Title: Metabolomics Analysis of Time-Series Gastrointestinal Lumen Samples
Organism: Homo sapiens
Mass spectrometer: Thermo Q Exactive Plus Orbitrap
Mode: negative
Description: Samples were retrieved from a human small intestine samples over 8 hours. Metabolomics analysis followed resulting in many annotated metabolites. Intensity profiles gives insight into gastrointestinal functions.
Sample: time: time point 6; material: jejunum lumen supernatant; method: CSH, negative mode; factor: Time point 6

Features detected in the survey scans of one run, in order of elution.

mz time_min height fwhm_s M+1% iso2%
354.2381 2.33 6.3e5 3 13 47
137.0258 2.33 3.8e5 10 - -
135.0341 2.33 2.0e5 7 - -
405.2218 2.33 1.3e5 3 - -
301.2372 2.34 2.7e5 3 - -
393.2833 2.34 1.8e5 3 - -
536.4716 2.34 1.7e5 2 - -
413.2209 2.34 1.4e5 3 - -
172.9607 2.34 6.7e4 2 - -
511.4710 2.35 4.7e5 2 34 -
323.2189 2.35 4.6e5 4 - -
533.4531 2.35 2.8e5 3 56 -
514.4899 2.35 2.2e5 2 - -
315.1877 2.35 1.7e5 3 - -
178.9436 2.35 1.5e5 6 - -
377.2269 2.35 6.8e4 3 - -
419.2376 2.35 4.1e5 4 - -
313.1904 2.35 3.6e5 4 - -
156.9958 2.35 2.8e5 3 - -
587.5055 2.35 2.6e5 3 57 -
339.2139 2.35 1.8e5 2 - -
440.2818 2.35 1.5e5 3 - -
495.2238 2.35 7.9e4 4 - -
391.2720 2.35 6.8e4 10 - -
429.1962 2.36 5.2e5 4 - -
304.2103 2.36 8.3e4 5 - -
139.0215 2.36 6.8e4 5 - -
137.0258 2.37 3.6e5 4 - -
431.1924 2.37 1.3e5 3 - -
393.2944 2.38 9.1e4 3 - -
212.0548 2.39 3.3e5 11 - -
455.3515 2.39 2.2e5 3 - -
212.0483 2.39 1.8e5 12 - -
212.0418 2.40 1.1e5 4 - -
336.9627 2.40 1.1e5 3 - -
212.0958 2.41 2.1e5 10 - -
118.9679 2.42 1.1e5 2 - -
212.1093 2.42 8.6e4 4 - -
226.0897 2.42 8.3e4 13 - -
496.8881 2.42 8.9e4 2 - -
212.9262 2.43 2.3e5 4 - -
211.2259 2.43 2.1e5 2 - -
292.9447 2.43 2.0e5 9 - -
212.1004 2.43 1.2e5 7 - -
136.9350 2.43 1.2e5 2 - -
197.0472 2.43 1.0e5 4 - -
474.8523 2.43 9.5e4 5 - -
316.9225 2.43 8.4e4 10 - -
213.0184 2.44 1.2e5 2 - -
116.9708 2.45 2.4e5 7 - -
135.0336 2.45 1.9e5 3 - -
214.0646 2.46 1.1e5 2 - -
418.9115 2.46 1.0e5 6 - -
194.9046 2.46 9.5e4 6 - -
123.9004 2.46 8.8e4 3 - -
447.2166 2.46 8.4e4 7 - -
215.0804 2.46 8.0e4 3 - -
126.9996 2.46 3.8e5 23 - -
414.8857 2.46 1.6e5 10 - -
434.8596 2.46 1.1e5 2 - -
175.9516 2.47 9.4e4 10 - -
276.9417 2.47 9.4e4 7 - -
212.0516 2.47 1.6e5 2 - -
200.9484 2.47 9.3e4 1 - -
116.9328 2.47 9.3e4 8 - -
381.0079 2.47 9.3e4 5 - -
315.9260 2.47 9.0e4 3 - -
312.8969 2.48 8.8e4 2 - -
374.8930 2.49 1.9e5 11 - -
352.9275 2.49 8.6e4 3 - -
396.9291 2.49 1.9e5 10 - -
240.8694 2.49 8.2e4 10 - -
137.0258 2.50 3.2e5 7 - -
136.9351 2.50 8.7e4 4 - -
116.9708 2.51 2.3e5 5 - -
135.0343 2.51 2.1e5 8 - -
297.9963 2.51 9.1e4 3 - -
364.8879 2.51 9.1e4 10 - -
365.2449 2.51 3.2e5 3 - -
375.2735 2.51 1.3e5 2 - -
148.1115 2.52 1.6e5 6 - -
213.1324 2.52 1.3e5 13 - -
227.2005 2.52 1.0e5 6 - -
213.0218 2.53 1.3e5 8 - -
464.3126 2.54 1.8e5 2 - -
393.2938 2.54 1.1e5 3 - -
288.2914 2.54 2.9e5 3 - -
332.2686 2.54 1.3e5 8 - -
142.9773 2.55 2.6e5 20 - -
212.0990 2.55 2.2e5 3 - -
365.2296 2.55 1.1e5 5 - -
212.0515 2.56 2.1e5 18 - -
282.3381 2.56 6.8e4 3 - -
339.2059 2.56 3.5e5 5 - -
439.2361 2.56 1.9e5 3 - -
466.2977 2.56 1.6e5 3 - -
349.2347 2.57 4.6e5 4 32 -
563.5020 2.57 4.3e5 2 43 -
381.2261 2.57 3.9e5 3 - -
327.2528 2.57 2.1e5 2 - -
521.2382 2.57 6.8e4 3 - -
585.4842 2.58 3.7e5 3 39 -
613.5214 2.58 3.7e5 3 46 -
445.2530 2.58 3.4e5 4 17 -
341.2028 2.58 1.9e5 3 - -
403.2425 2.58 1.5e5 3 - -
321.2399 2.58 8.2e4 3 - -
527.2556 2.58 6.7e4 4 - -
304.2114 2.58 6.7e4 6 - -
391.2724 2.58 6.3e4 8 - -
137.0258 2.61 4.1e5 7 - -
172.9606 2.61 6.5e4 4 - -
339.2315 2.62 3.1e5 3 17 -
150.0544 2.62 1.5e5 2 - -
434.8594 2.62 1.3e5 2 - -
434.9307 2.62 6.5e4 9 - -
389.2893 2.65 3.9e5 4 24 -
200.9484 2.65 1.1e5 4 - -
270.9416 2.65 8.6e4 3 - -
396.8752 2.65 8.1e4 6 - -
215.0801 2.65 6.4e4 8 - -
213.0889 2.66 1.5e5 3 - -
414.8857 2.66 1.5e5 8 - -
653.4030 2.66 1.4e5 3 39 -
474.8515 2.66 9.6e4 3 - -
135.0342 2.66 2.4e5 20 - -
218.0051 2.66 1.4e5 4 - -
146.0231 2.66 8.9e4 7 - -
262.0199 2.67 1.9e5 6 - -
116.9708 2.69 2.4e5 27 - -
374.8930 2.69 1.8e5 17 - -
174.9605 2.69 8.3e4 9 - -
440.9473 2.70 9.3e4 5 - -
401.2892 2.72 6.2e5 3 31 -
370.2428 2.72 1.3e5 2 - -
209.9331 2.72 1.5e5 3 - -
137.0258 2.74 3.4e5 5 - -
215.0810 2.74 9.5e4 3 - -
279.2317 2.74 8.8e4 6 - -
212.0462 2.75 1.5e5 6 - -
393.2940 2.75 1.2e5 4 - -
114.9346 2.76 1.2e5 2 - -
233.9229 2.77 2.2e5 18 - -
227.2005 2.77 9.0e4 5 - -
172.9607 2.78 6.4e4 3 - -
639.2671 2.79 2.5e5 3 49 22
418.9115 2.79 1.3e5 8 - -
547.3055 2.79 1.2e5 3 - -
142.0394 2.79 9.9e4 2 - -
523.2612 2.80 1.2e5 2 - -
116.3257 2.80 8.7e4 3 - -
591.3882 2.82 5.4e5 3 35 -
209.9332 2.82 1.4e5 11 - -
336.9084 2.82 1.2e5 7 - -
401.2891 2.83 1.3e5 3 - -
118.0281 2.83 1.1e5 5 - -
242.9841 2.83 9.4e4 3 - -
391.2613 2.84 3.6e5 3 21 -
137.0259 2.84 3.5e5 8 - -
337.2348 2.84 1.3e5 3 - -
215.0806 2.84 6.3e4 5 - -
351.2503 2.85 5.4e5 3 28 -
443.2119 2.85 1.2e5 3 - -
367.2309 2.85 1.2e5 4 - -
365.2350 2.85 3.5e5 3 - -
327.2061 2.85 1.4e5 2 - -
215.0801 2.86 8.7e4 4 - -
212.0479 2.87 1.5e5 6 - -
213.1360 2.87 1.4e5 2 - -
370.8671 2.87 1.3e5 5 - -
213.0214 2.87 1.3e5 4 - -
226.0896 2.87 1.0e5 16 - -
292.9448 2.88 2.0e5 11 - -
136.9351 2.88 9.4e4 10 - -
391.2721 2.88 6.2e4 5 - -
234.9196 2.89 3.5e5 27 - -
215.0808 2.89 9.8e4 4 - -
288.9077 2.90 3.8e5 25 - -
295.2630 2.90 2.5e5 3 - -
242.1748 2.90 1.6e5 2 - -
287.9104 2.90 1.3e5 3 - -
137.0258 2.90 2.6e5 2 - -
118.9679 2.90 9.5e4 9 - -
434.9305 2.90 9.5e4 7 - -
114.9346 2.91 1.2e5 2 - -
382.9140 2.91 1.1e5 2 - -
220.0188 2.92 1.8e5 2 - -
297.9964 2.92 1.2e5 6 - -
211.2256 2.93 2.0e5 13 - -
121.0279 2.93 9.1e4 2 - -
394.2613 2.93 1.4e5 2 - -
414.8858 2.94 1.6e5 6 - -
470.2667 2.94 1.1e5 4 - -
379.2604 2.95 4.5e5 3 - -
212.0515 2.95 2.5e5 5 - -
389.2894 2.95 2.1e5 3 - -
268.9002 2.95 1.3e5 6 - -
284.9893 2.95 9.8e4 3 - -
135.0342 2.96 2.4e5 5 - -
381.2577 2.96 1.5e5 2 - -
